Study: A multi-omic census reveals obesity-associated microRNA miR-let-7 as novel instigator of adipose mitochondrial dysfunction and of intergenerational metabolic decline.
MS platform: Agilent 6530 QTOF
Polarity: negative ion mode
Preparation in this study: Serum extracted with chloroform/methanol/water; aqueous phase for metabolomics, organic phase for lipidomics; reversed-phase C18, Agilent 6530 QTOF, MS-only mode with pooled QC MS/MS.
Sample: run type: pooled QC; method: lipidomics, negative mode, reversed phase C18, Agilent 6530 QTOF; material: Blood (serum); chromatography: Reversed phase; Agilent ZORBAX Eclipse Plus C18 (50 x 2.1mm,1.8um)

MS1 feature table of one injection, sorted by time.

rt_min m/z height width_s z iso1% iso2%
8.41 146.974 1.1e3 6 - - -
8.42 716.634 1.3e3 11 - - -
8.42 423.136 1.1e3 3 - - -
8.42 233.034 1.5e3 28 - - -
8.44 321.006 1.9e3 4 - - -
8.44 299.150 1.4e3 6 - - -
8.45 740.676 3.0e3 12 1 64 -
8.45 225.021 1.5e3 3 - - -
8.45 301.011 1.4e3 20 - - -
8.46 202.037 1.3e3 5 - - -
8.46 337.233 1.3e3 12 - - -
8.46 766.691 1.2e3 11 - - -
8.47 305.219 2.3e3 11 - - -
8.47 366.999 1.5e3 7 - - -
8.47 687.002 1.1e3 24 - - -
8.47 239.003 1.2e3 17 - - -
8.49 739.668 2.7e3 8 - - -
8.49 531.003 1.7e3 41 - - -
8.49 225.016 1.3e3 3 - - -
8.51 526.991 1.3e3 81 - - -
8.51 171.102 1.3e3 22 - - -
8.51 241.220 1.2e3 7 - - -
8.51 307.027 1.2e3 2 - - -
8.52 155.009 2.2e3 6 - - -
8.53 297.090 1.1e3 3 - - -
8.54 359.003 2.0e3 6 - - -
8.54 447.034 1.5e3 25 - - -
8.54 192.963 1.2e3 15 - - -
8.54 356.970 1.1e3 26 - - -
8.55 219.008 1.5e3 33 - - -
8.55 311.172 1.3e3 23 - - -
8.56 444.987 1.8e3 72 - - -
8.57 253.222 2.6e3 4 - - -
8.57 101.008 2.3e3 3 - - -
8.57 605.004 1.3e3 30 - - -
8.57 288.027 1.2e3 4 - - -
8.57 403.122 1.1e3 5 - - -
8.58 223.144 2.4e3 7 - - -
8.58 221.003 1.7e3 5 - - -
8.58 421.158 1.5e3 10 - - -
8.58 482.151 1.2e3 3 - - -
8.58 777.010 1.2e3 23 - - -
8.59 367.005 1.3e3 5 - - -
8.59 523.006 1.2e3 18 - - -
8.59 181.073 1.2e3 10 - - -
8.60 269.093 1.5e3 3 - - -
8.61 283.035 2.7e3 44 - - -
8.61 454.120 1.7e3 72 - - -
8.61 441.004 1.7e3 19 - - -
8.61 134.050 1.2e3 12 - - -
8.61 159.080 1.8e3 19 - - -
8.61 198.978 1.5e3 17 - - -
8.61 1040.807 1.3e3 7 - - -
8.61 179.064 1.2e3 2 - - -
8.61 301.016 1.2e3 3 - - -
8.61 325.187 1.1e3 47 - - -
8.62 239.000 1.4e3 4 - - -
8.64 297.085 1.3e3 17 - - -
8.66 482.156 1.4e3 6 - - -
8.66 297.248 1.3e3 9 - - -
8.66 155.027 1.5e3 6 - - -
8.66 499.173 1.5e3 27 - - -
8.66 447.038 1.3e3 4 - - -
8.67 764.640 1.7e3 7 1 55 -
8.67 1016.804 1.3e3 7 1 65 -
8.67 240.100 1.2e3 9 - - -
8.68 692.657 2.1e3 12 1 52 -
8.68 311.172 1.2e3 15 - - -
8.68 234.980 1.1e3 40 - - -
8.69 335.038 2.0e3 73 - - -
8.70 694.669 2.5e3 11 - - -
8.70 421.162 1.5e3 11 - - -
8.70 698.626 1.3e3 11 - - -
8.71 754.692 2.9e3 10 1 70 -
8.71 686.621 2.2e3 7 1 45 45
8.71 1176.781 1.8e3 177 - - -
8.71 174.006 1.8e3 36 - - -
8.71 730.647 1.6e3 9 1 69 -
8.71 277.186 1.4e3 3 - - -
8.71 146.974 1.3e3 18 - - -
8.71 367.004 1.2e3 6 - - -
8.71 757.669 1.2e3 10 - - -
8.71 202.990 1.1e3 23 - - -
8.72 299.147 1.3e3 6 - - -
8.72 397.230 1.1e3 15 - - -
8.73 808.665 2.0e3 9 1 55 -
8.73 179.058 1.2e3 6 - - -
8.74 780.707 1.9e3 8 1 54 37
8.74 634.040 1.2e3 29 - - -
8.75 256.240 2.7e3 144 - - -
8.75 695.673 1.5e3 9 - - -
8.75 649.012 1.4e3 36 - - -
8.76 155.004 2.5e3 24 - - -
8.76 179.061 1.5e3 15 - - -
8.76 366.999 1.5e3 11 - - -
8.76 155.031 1.4e3 4 - - -
8.77 101.005 2.5e3 51 - - -
8.77 98.944 1.3e3 20 - - -
8.78 225.016 1.9e3 20 - - -
8.78 269.249 1.5e3 8 - - -
8.80 466.311 1.2e3 59 - - -
8.80 155.005 2.4e3 9 - - -
8.80 352.216 1.1e3 13 - - -
8.82 134.049 1.2e3 25 - - -
8.82 520.971 1.2e3 43 - - -
8.84 447.036 1.4e3 8 - - -
8.84 523.009 1.3e3 6 - - -
8.84 526.996 1.3e3 5 - - -
8.85 321.006 2.0e3 5 - - -
8.85 367.006 1.4e3 4 - - -
8.85 602.979 1.2e3 15 - - -
8.85 305.218 2.4e3 49 - - -
8.85 288.023 1.4e3 3 - - -
8.86 403.009 2.1e3 83 - - -
8.86 605.007 1.4e3 24 - - -
8.86 240.099 1.3e3 6 - - -
8.86 455.102 1.1e3 7 - - -
8.87 341.111 1.8e3 5 - - -
8.87 203.029 1.6e3 13 - - -
8.88 401.138 1.3e3 31 - - -
8.88 745.000 1.1e3 39 - - -
8.89 155.033 1.5e3 5 - - -
8.89 421.157 1.4e3 5 - - -
8.90 499.028 1.1e3 11 - - -
8.90 197.966 1.9e3 56 - - -
8.90 337.230 1.4e3 4 - - -
8.90 181.074 1.3e3 38 - - -
8.90 423.137 1.2e3 9 - - -
8.91 174.006 1.7e3 54 - - -
8.91 523.004 1.4e3 19 - - -
8.91 240.982 1.4e3 39 - - -
8.91 375.181 1.3e3 29 - - -
8.92 227.203 1.1e3 64 - - -
8.92 98.942 1.1e3 2 - - -
8.93 852.692 1.3e3 10 1 64 -
8.94 197.053 2.2e3 74 - - -
8.94 269.095 1.5e3 4 - - -
8.94 160.064 1.1e3 5 - - -
8.94 169.063 1.1e3 8 - - -
8.95 159.081 1.8e3 4 - - -
8.95 777.009 1.4e3 36 - - -
8.95 774.676 1.2e3 8 - - -
8.95 239.003 1.2e3 11 - - -
8.95 146.974 1.2e3 5 - - -
8.96 321.003 2.4e3 4 - - -
8.98 113.074 3.0e3 28 - - -
8.98 365.034 1.8e3 59 - - -
8.98 421.160 1.7e3 37 - - -
8.98 768.706 1.5e3 11 1 61 -
8.98 311.169 1.1e3 11 - - -
8.99 449.003 2.2e3 74 - - -
8.99 225.015 1.7e3 6 - - -
8.99 423.140 1.2e3 4 - - -
8.99 634.045 1.1e3 4 - - -
8.99 690.995 1.1e3 59 - - -
9.00 221.002 1.8e3 24 - - -
9.00 403.124 1.3e3 35 - - -
9.00 731.010 1.1e3 14 - - -
9.01 160.979 2.1e3 40 - - -
9.02 367.000 1.6e3 9 - - -
9.02 288.015 1.6e3 6 - - -
9.02 505.501 1.5e3 7 1 47 -
9.03 203.031 1.7e3 13 - - -
9.03 179.061 1.7e3 9 - - -
9.03 337.230 1.1e3 8 - - -
9.04 151.002 1.8e3 109 - - -
9.04 792.860 1.3e3 70 - - -
9.04 438.971 1.3e3 10 - - -
9.04 98.943 1.3e3 41 - - -
9.04 233.033 1.3e3 22 - - -
9.04 520.909 1.2e3 6 - - -
9.04 284.994 1.2e3 6 - - -
9.04 375.177 1.2e3 6 - - -
9.05 197.051 2.0e3 3 - - -
9.05 221.001 1.8e3 10 - - -
9.05 301.012 1.3e3 35 - - -
9.05 160.061 1.2e3 7 - - -
9.06 634.036 1.2e3 8 - - -
9.06 867.006 1.2e3 54 - - -
9.06 471.022 1.1e3 7 - - -
9.07 376.104 2.2e3 174 - - -
9.07 520.970 1.3e3 16 - - -
9.07 489.284 1.3e3 21 - - -
9.07 138.024 1.1e3 23 - - -
9.07 364.979 1.1e3 39 - - -
9.07 182.996 1.1e3 5 - - -
9.08 736.682 1.5e3 10 1 46 -
9.08 219.011 1.5e3 3 - - -
9.08 192.962 1.1e3 18 - - -
9.09 253.035 1.8e3 60 - - -
9.09 202.034 1.4e3 10 - - -
9.09 389.026 1.2e3 19 - - -
9.09 783.024 1.1e3 46 - - -
9.09 282.977 1.1e3 2 - - -
9.10 240.100 1.5e3 38 - - -
9.10 602.979 1.2e3 18 - - -
9.10 202.989 1.1e3 19 - - -
9.11 303.004 1.1e3 18 - - -
9.13 225.021 1.6e3 2 - - -
9.13 397.228 1.2e3 28 - - -
